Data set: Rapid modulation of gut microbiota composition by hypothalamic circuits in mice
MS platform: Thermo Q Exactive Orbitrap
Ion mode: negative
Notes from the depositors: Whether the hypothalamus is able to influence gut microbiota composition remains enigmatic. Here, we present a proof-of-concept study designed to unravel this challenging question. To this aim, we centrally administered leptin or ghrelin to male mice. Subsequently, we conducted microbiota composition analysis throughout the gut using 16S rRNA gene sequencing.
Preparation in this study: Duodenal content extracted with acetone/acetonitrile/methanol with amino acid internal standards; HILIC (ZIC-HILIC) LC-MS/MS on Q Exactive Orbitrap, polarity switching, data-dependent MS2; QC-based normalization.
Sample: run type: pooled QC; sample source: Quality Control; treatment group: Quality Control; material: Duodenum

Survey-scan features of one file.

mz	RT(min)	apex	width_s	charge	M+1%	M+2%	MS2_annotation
152.9970	10.29	1.9e6	13	-	-	-
337.0444	10.29	1.1e6	13	-	-	-	C10H14N2O9P-
187.8618	10.29	7.6e5	22	-	-	-
231.9321	10.35	1.3e7	67	-	-	-
185.0229	10.35	2.2e6	10	1	4	-
91.0017	10.35	1.5e6	57	-	-	-
91.0016	10.35	1.4e6	54	-	-	-
187.9427	10.35	1.2e6	67	1	3	-
232.9314	10.35	1.1e6	64	1	23	-
91.0044	10.40	2.0e8	29	1	2	1
254.9818	10.40	5.1e6	16	1	5	4
61.9883	10.45	6.6e6	35	-	-	-
309.0585	10.45	9.3e5	9	-	-	-
128.0367	10.50	4.7e6	41	-	-	-
80.9753	10.50	4.1e6	19	-	-	-
366.0802	10.50	2.7e6	13	-	-	-
82.9724	10.50	1.5e6	22	-	-	-
130.0886	10.50	1.3e6	60	1	8	-
206.1040	10.56	2.6e6	13	1	7	-
93.0087	10.56	2.0e6	22	1	3	-
135.0312	10.56	8.0e5	44	1	6	7	C5H3N4O-
217.1199	10.61	1.2e6	13	1	10	-
80.9753	10.66	1.6e6	22	-	-	-
91.0044	10.71	1.9e8	13	-	-	-
164.0727	10.82	8.5e5	51	1	9	-
148.0450	10.82	7.8e5	54	-	-	-
128.9609	10.88	9.0e7	16	1	2	8
212.9216	10.88	4.5e6	13	-	-	-
296.8823	10.88	4.2e6	13	-	-	-
380.8438	10.88	1.8e6	10	-	-	-
298.8803	10.88	8.8e5	10	-	-	-
207.9695	10.93	1.6e7	10	1	3	-
286.9777	10.93	4.4e6	10	-	-	-
291.9300	10.93	1.8e6	13	-	-	-
91.0044	10.98	2.1e8	29	-	-	-
124.0087	10.98	1.8e8	13	1	2	4
249.0221	10.98	1.1e7	10	-	-	-	C4H13N2O6S2-
125.0080	10.98	1.3e6	13	-	-	-
387.1145	11.09	4.4e6	13	1	13	4
404.1048	11.09	2.6e6	10	-	-	-
91.0016	11.09	1.5e6	29	-	-	-
118.0524	11.14	5.9e7	13	1	5	1
123.0629	11.14	1.7e7	13	-	-	-
61.9883	11.14	5.4e6	13	-	-	-
231.9320	11.14	3.2e6	16	-	-	-
74.0249	11.14	2.0e6	13	-	-	-
331.1625	11.14	9.4e5	13	-	-	-
126.9373	11.14	9.0e5	16	-	-	-
304.1514	11.14	7.4e5	19	-	-	-
191.0503	11.20	8.2e5	19	-	-	-
130.0635	11.30	7.2e7	13	1	5	-
245.0433	11.30	9.0e6	13	-	-	-	C6H14O8P-
176.0687	11.30	1.7e6	13	-	-	-
198.0504	11.30	1.2e6	13	-	-	-
110.9866	11.35	4.3e6	16	-	-	-
159.0786	11.41	2.5e6	13	1	5	-
108.0137	11.46	2.3e6	13	-	-	-
146.9672	11.46	9.0e5	19	-	-	-
91.0044	11.51	2.0e8	35	-	-	-
146.0471	11.51	7.3e7	10	1	5	-
133.0156	11.51	2.5e7	35	1	4	1
152.0608	11.51	4.7e6	10	-	-	-
112.0530	11.51	1.6e6	22	-	-	-
245.9843	11.51	1.1e6	16	-	-	-
306.0767	11.57	1.7e7	10	1	9	-
128.0367	11.57	5.4e6	26	-	-	-
214.0339	11.57	1.1e6	13	1	6	-
328.0585	11.62	3.4e6	13	-	-	-
346.0560	11.62	1.1e6	13	-	-	-
396.0460	11.62	9.7e5	10	-	-	-
112.9870	11.73	1.9e8	16	1	2	1
180.9741	11.73	3.8e7	13	1	4	1
248.9607	11.73	3.7e7	13	1	4	-
316.9482	11.73	2.2e7	13	1	5	-
384.9356	11.73	1.3e7	13	-	-	-
452.9227	11.73	6.7e6	13	-	-	-
520.9095	11.73	4.0e6	13	-	-	-
588.8978	11.73	2.5e6	13	-	-	-
225.0621	11.73	1.5e6	19	1	6	-
112.0530	11.78	2.2e6	22	1	5	-
112.9829	11.78	1.4e6	19	-	-	-
112.9837	11.78	8.0e5	16	-	-	-
145.0630	11.83	7.0e6	13	1	5	-
213.0499	11.83	2.8e6	13	-	-	-
91.0017	11.83	1.3e6	42	-	-	-
281.0365	11.83	1.0e6	13	-	-	-
91.0017	11.89	1.5e6	58	-	-	-
129.9770	11.94	8.6e5	16	-	-	-
61.9883	11.99	1.4e6	10	-	-	-
91.0044	12.05	1.9e8	13	-	-	-
131.0475	12.05	1.1e7	13	1	4	-
104.0364	12.05	8.8e6	13	1	2	-
108.0436	12.05	1.9e6	13	-	-	-
172.0238	12.05	1.5e6	13	-	-	-
199.0344	12.05	7.4e5	13	-	-	-
132.0315	12.10	9.3e6	13	1	4	-
231.0184	12.10	4.1e6	13	-	-	-
137.0419	12.10	2.4e6	13	-	-	-
171.0075	12.10	2.4e6	13	-	-	-
195.0517	12.10	1.2e6	23	1	6	-	C6H11O7-
61.9883	12.16	3.6e6	16	-	-	-
128.0367	12.16	2.8e6	13	-	-	-
112.0530	12.16	2.3e6	29	-	-	-
89.0251	12.26	4.4e6	116	-	-	-
146.9672	12.42	4.1e6	32	-	-	-
61.9883	12.47	4.6e6	16	-	-	-
175.0733	12.47	8.6e5	19	1	4	-
91.0044	12.53	2.0e8	13	1	2	-
174.0894	12.58	5.1e6	13	-	-	-
131.0838	12.58	1.1e6	10	-	-	-
237.0844	12.58	8.5e5	10	-	-	-
128.0366	12.64	7.2e6	68	-	-	-
61.9883	12.64	4.4e6	19	-	-	-
214.0494	12.74	2.2e7	13	1	5	1
91.0015	12.80	1.5e6	45	-	-	-
231.9320	12.91	1.7e6	52	-	-	-
133.0155	12.96	9.8e6	61	1	4	1
96.9704	12.96	1.6e6	32	-	-	-
61.9883	13.07	6.0e6	26	-	-	-
112.0530	13.18	2.2e6	26	-	-	-
61.9883	13.23	5.6e6	16	-	-	-
91.0044	13.28	2.0e8	19	1	2	-
146.9672	13.28	3.0e6	35	-	-	-
245.9843	13.34	1.3e6	61	-	-	-
302.1013	13.50	4.6e7	13	1	10	2
242.0802	13.50	4.5e6	13	1	7	-	C7H17NO6P-
128.0366	13.50	3.3e6	52	-	-	-
559.2046	13.50	1.8e6	13	1	20	-
91.0016	13.60	1.3e6	45	-	-	-
91.0044	13.71	2.0e8	29	-	-	-
231.9319	13.71	1.3e6	64	-	-	-
112.0530	13.77	1.7e6	10	-	-	-
61.9883	13.87	6.0e6	19	-	-	-
112.0529	13.93	1.7e6	13	-	-	-
191.0682	13.93	1.0e6	13	-	-	-
146.9672	14.09	5.0e6	55	-	-	-
91.0044	14.14	2.0e8	19	-	-	-
89.0251	14.14	4.4e6	64	-	-	-
112.0530	14.14	2.0e6	51	-	-	-
61.9883	14.25	5.8e6	16	-	-	-
91.0044	14.41	2.0e8	48	-	-	-
61.9883	14.41	6.0e6	19	-	-	-
187.8618	14.41	7.9e5	39	-	-	-
128.0366	14.46	3.6e6	22	-	-	-
228.0649	14.68	1.3e7	19	1	6	1
168.0442	14.68	1.9e6	19	1	4	-
128.0366	14.73	4.4e6	13	-	-	-
91.0015	14.89	1.4e6	45	-	-	-
146.9671	14.89	1.2e6	13	-	-	-
194.9283	15.05	4.3e7	10	-	-	-
96.9610	15.05	1.6e7	16	-	-	-
196.9240	15.05	3.7e6	10	-	-	-
98.9568	15.05	7.4e5	16	-	-	-
112.0530	15.11	1.8e6	132	-	-	-
216.9099	15.11	1.1e6	19	-	-	-
231.9320	15.16	1.6e6	39	1	4	4
91.0044	15.27	2.2e8	23	-	-	-
93.0086	15.27	2.1e6	216	-	-	-
160.8431	15.32	1.1e6	13	-	-	-
91.0044	15.43	2.2e8	42	1	2	-
128.0367	15.43	6.1e6	64	-	-	-
158.9797	15.70	7.6e5	51	-	-	-
61.9883	15.75	6.6e6	90	-	-	-
214.8806	15.75	7.8e5	51	-	-	-
187.8618	15.86	2.5e6	48	1	3	64
160.8431	15.86	1.7e6	35	1	3	88
128.0366	16.13	5.8e6	23	-	-	-
91.0044	16.18	2.3e8	23	1	2	1
154.0634	16.18	9.5e6	16	1	6	1
163.0746	16.18	6.1e6	13	-	-	-
217.0583	16.18	1.5e6	16	-	-	-
226.0697	16.18	1.0e6	13	-	-	-
61.9883	16.34	6.1e6	13	-	-	-
91.0044	16.45	2.1e8	32	1	2	-
89.0251	16.45	4.7e6	138	-	-	-
173.1054	16.50	5.0e6	13	1	6	-
128.0366	16.50	2.8e6	16	-	-	-
183.1135	16.50	1.8e6	13	-	-	-
128.0366	16.77	2.6e6	13	-	-	-
187.8618	16.77	2.1e6	16	-	-	-
160.8431	16.77	1.7e6	13	-	-	-
162.8402	16.77	1.5e6	13	-	-	-
189.8589	16.77	1.4e6	16	-	-	-
92.0077	16.82	5.1e6	19	-	-	-
146.9672	17.09	7.5e6	45	-	-	-
91.0044	17.20	2.2e8	58	1	2	-
61.9884	17.20	5.3e6	26	-	-	-
61.9883	17.30	6.0e6	48	-	-	-
89.0251	17.30	4.8e6	39	-	-	-
128.0367	17.30	3.4e6	48	-	-	-
128.0367	17.74	4.9e6	29	-	-	-
91.0044	17.84	2.3e8	13	1	2	-
160.8431	17.84	2.6e6	48	-	-	-
91.0044	18.00	2.4e8	16	-	-	-
128.0367	18.00	4.3e6	16	-	-	-
164.8371	18.00	8.7e5	61	-	-	-
146.9672	18.22	8.0e6	58	-	-	-
93.0087	18.49	2.1e6	13	-	-	-
91.0044	18.54	2.3e8	26	-	-	-
61.9883	18.54	5.9e6	22	-	-	-
93.0086	18.65	2.3e6	19	-	-	-
160.8432	18.70	4.0e6	58	-	-	-
89.0251	18.75	4.9e6	77	-	-	-
91.0044	19.07	2.3e8	32	-	-	-
128.0366	19.18	6.7e6	19	1	5	-
89.0251	19.34	4.9e6	103	-	-	-
91.0044	19.50	2.4e8	42	-	-	-
216.8774	19.56	1.1e6	112	-	-	-
214.8807	19.61	3.6e6	106	-	-	-
187.8619	19.67	8.1e6	158	1	3	63
92.0077	19.67	5.6e6	84	-	-	-
160.8431	19.67	3.8e6	81	-	-	-
191.8560	19.67	7.5e5	109	-	-	-
128.0366	19.83	4.7e6	39	-	-	-
128.0366	20.04	4.0e6	26	-	-	-
91.0043	20.42	2.2e8	16	-	-	-
61.9883	20.42	5.3e6	42	-	-	-
91.0044	20.52	2.3e8	10	-	-	-
174.9570	20.52	3.0e6	39	1	4	2
93.0086	20.52	2.4e6	113	-	-	-
91.0044	20.79	2.1e8	13	1	3	-
128.0366	20.84	5.2e6	19	-	-	-
162.8403	20.90	4.2e6	369	-	-	-
160.8431	20.90	4.0e6	29	-	-	-
164.8371	20.90	1.3e6	186	1	2	-
91.0043	21.22	2.4e8	22	1	2	-
61.9884	21.43	4.8e6	22	-	-	-
91.0044	21.59	2.3e8	35	1	0	-
160.8432	21.59	4.2e6	189	-	-	-
128.0367	21.96	4.1e6	26	-	-	-
91.0044	22.18	2.3e8	42	1	0	-
92.0077	22.18	5.3e6	22	-	-	-
128.0366	22.50	4.4e6	45	-	-	-
93.0086	22.50	2.2e6	90	-	-	-
91.0044	22.82	2.3e8	35	-	-	-
89.0251	22.82	4.8e6	119	-	-	-
146.9672	23.03	9.2e6	273	-	-	-
61.9883	23.03	5.6e6	93	-	-	-
91.0044	23.14	2.1e8	13	-	-	-
91.0016	23.30	1.8e6	64	-	-	-
91.0044	23.57	2.3e8	42	-	-	-
91.0044	23.89	2.3e8	26	1	2	1
243.8994	23.89	1.9e6	219	-	-	-
80.9753	23.89	1.1e6	469	-	-	-
128.0367	23.94	3.9e6	48	-	-	-
61.9884	24.10	5.0e6	23	-	-	-
160.8432	24.48	3.5e6	26	-	-	-
92.0078	24.59	4.7e6	10	-	-	-
89.0252	24.59	4.7e6	19	-	-	-
91.0044	24.75	2.3e8	29	1	2	-
128.0367	24.75	5.1e6	19	-	-	-
160.8432	25.01	4.2e6	32	-	-	-
162.8403	25.01	3.9e6	35	-	-	-
93.0087	25.07	2.2e6	16	-	-	-
160.8432	25.23	4.6e6	16	-	-	-
241.8993	25.23	1.6e6	170	-	-	-
91.0019	25.34	1.7e6	39	-	-	-
146.9673	25.39	9.9e6	97	-	-	-
61.9883	25.39	6.3e6	84	-	-	-
91.0044	25.60	2.1e8	26	-	-	-
91.0016	25.66	1.6e6	19	-	-	-
128.0367	25.76	5.7e6	29	-	-	-
214.8808	25.82	7.5e6	222	-	-	-
128.0367	25.92	5.3e6	35	-	-	-
91.0044	25.98	2.1e8	10	1	2	1
187.8620	25.98	1.3e7	440	1	3	64
160.8432	25.98	5.0e6	42	-	-	-
191.8560	25.98	1.3e6	436	-	-	-
159.8798	26.03	1.0e6	436	-	-	-
91.0046	26.09	1.8e8	13	1	3	-
216.8774	26.14	2.1e6	196	1	3	-
61.9883	26.19	7.3e6	45	-	-	-
119.9483	26.19	1.3e6	119	-	-	-
185.8666	26.19	8.2e5	263	-	-	-
91.0044	26.57	2.2e8	55	-	-	-
61.9883	26.57	7.9e6	35	-	-	-
128.0367	26.57	4.7e6	16	-	-	-
129.9770	26.57	9.7e5	478	-	-	-
80.9753	26.57	9.3e5	106	-	-	-
126.9372	26.57	7.8e5	729	-	-	-
255.8222	26.83	7.9e5	234	-	-	-
91.0044	26.89	2.1e8	35	1	0	-
128.0367	26.89	6.9e6	26	1	6	-
91.0074	26.94	1.4e6	35	1	8	-
162.8403	27.10	5.0e6	144	-	-	-
91.0017	27.15	1.5e6	77	-	-	-
92.0077	27.21	4.1e6	19	-	-	-
61.9883	27.26	8.9e6	51	-	-	-
119.9483	27.32	2.3e6	67	-	-	-
164.8372	27.32	1.5e6	404	-	-	-
91.0044	27.37	1.8e8	45	-	-	-
160.8432	27.37	5.4e6	87	-	-	-
119.9484	27.53	2.4e6	13	-	-	-
146.9672	27.80	1.3e7	196	-	-	-
231.9439	27.80	8.5e5	211	-	-	-
61.9883	27.85	1.0e7	42	-	-	-
128.0367	27.85	2.8e6	19	-	-	-
121.9454	27.90	8.6e5	109	-	-	-
91.0044	28.06	1.5e8	55	1	0	1
133.0155	28.22	9.4e5	83	-	-	-
91.0074	28.28	1.1e6	61	-	-	-
257.8193	28.28	8.0e5	228	-	-	-
128.0367	28.38	2.4e6	51	-	-	-
121.9454	28.44	9.7e5	42	-	-	-
133.0155	28.54	1.1e6	29	-	-	-
86.0001	28.70	9.4e5	39	-	-	-
61.9884	28.92	1.0e7	13	-	-	-
68.9958	28.97	8.5e5	38	-	-	-
146.9672	29.02	1.2e7	16	-	-	-
61.9883	29.02	1.1e7	70	-	-	-
93.0087	29.02	1.1e6	38	-	-	-
121.9454	29.08	1.0e6	41	-	-	-
80.9753	29.08	9.8e5	54	-	-	-
61.9883	29.13	1.0e7	16	-	-	-
68.9958	29.13	8.5e5	45	-	-	-
91.0018	29.18	1.2e6	48	-	-	-
61.9883	29.34	1.1e7	32	-	-	-
86.0001	29.34	1.1e6	32	-	-	-
91.0044	29.40	1.1e8	19	1	2	-
80.9752	29.61	1.1e6	26	-	-	-
91.0044	29.66	1.0e8	29	-	-	-
86.0001	29.66	1.3e6	22	-	-	-
61.9883	29.77	1.0e7	39	-	-	-
149.9956	29.88	4.8e6	141	-	-	-
86.0001	29.88	1.3e6	26	-	-	-
133.0155	29.88	1.2e6	70	-	-	-
91.0044	30.20	8.8e7	20	1	0	-
149.9957	30.20	5.3e6	26	-	-	-
80.9753	30.20	1.2e6	29	-	-	-
121.9454	30.20	1.1e6	71	-	-	-
68.9958	30.20	9.5e5	52	-	-	-
92.9287	30.20	7.8e5	183	-	-	-
86.0001	30.25	1.5e6	39	-	-	-
91.0044	30.31	8.4e7	13	1	0	-
80.9753	30.42	1.2e6	42	-	-	-
61.9883	31.06	9.1e6	13	-	-	-
146.9672	31.06	7.7e6	16	-	-	-
89.0251	31.06	1.5e6	39	-	-	-
91.0044	31.12	8.0e7	35	1	0	-
128.0366	31.17	2.0e6	19	-	-	-
133.0155	31.17	1.5e6	100	-	-	-
132.9931	31.17	8.1e5	78	-	-	-
68.9958	31.23	1.0e6	58	-	-	-
61.9883	31.28	9.9e6	26	-	-	-
128.0367	31.49	1.8e6	23	-	-	-
133.0158	31.66	1.3e6	13	-	-	-
132.8691	31.71	9.4e5	52	-	-	-
89.0252	31.77	1.2e6	26	-	-	-
146.9672	31.93	8.6e6	26	-	-	-
128.0366	31.93	1.7e6	42	-	-	-
121.9454	31.93	9.9e5	39	-	-	-
68.9958	31.93	9.8e5	42	-	-	-
132.8691	32.14	9.0e5	39	-	-	-
80.9753	32.20	1.0e6	10	1	2	-
68.9958	32.57	9.1e5	42	-	-	-
149.9956	32.63	5.6e6	36	-	-	-
80.9753	32.63	1.3e6	42	-	-	-
